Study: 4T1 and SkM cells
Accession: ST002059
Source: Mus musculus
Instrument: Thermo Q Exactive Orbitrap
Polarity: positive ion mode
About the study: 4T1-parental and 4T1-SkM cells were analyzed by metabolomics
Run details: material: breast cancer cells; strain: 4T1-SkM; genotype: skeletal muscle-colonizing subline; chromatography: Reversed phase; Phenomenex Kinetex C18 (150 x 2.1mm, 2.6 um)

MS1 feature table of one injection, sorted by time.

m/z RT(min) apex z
260.072 1.81 2.7e5 -
239.577 1.81 2.6e5 -
99.044 1.81 2.5e5 -
84.081 1.81 2.5e5 -
246.170 1.81 2.3e5 -
206.102 1.81 2.1e5 -
152.028 1.81 2.1e5 -
401.074 1.81 2.1e5 -
240.180 1.81 2.0e5 -
217.566 1.81 2.0e5 -
120.026 1.81 1.7e5 -
169.051 1.81 1.7e5 -
133.065 1.81 1.6e5 -
145.101 1.81 1.6e5 -
654.214 1.81 1.4e5 -
645.268 1.81 1.4e5 -
184.133 1.81 1.3e5 -
109.065 1.81 1.3e5 -
442.100 1.81 1.3e5 -
440.076 1.81 1.2e5 -
305.044 1.81 1.2e5 -
90.091 1.81 1.0e5 -
681.241 1.81 9.2e4 -
266.015 1.81 9.0e4 -
347.127 1.81 8.9e4 -
121.023 1.81 8.8e4 -
133.101 1.81 8.7e4 -
343.113 1.81 7.8e4 -
399.073 1.81 7.7e4 -
403.069 1.81 7.5e4 -
435.098 1.81 7.4e4 -
202.144 1.81 6.8e4 -
122.528 1.81 6.7e4 -
126.055 1.81 5.1e4 -
143.107 1.81 4.8e4 -
199.549 1.82 3.9e5 -
383.101 1.82 2.4e5 -
155.107 1.82 1.5e5 -
240.575 1.82 1.3e5 -
221.061 1.82 1.2e5 -
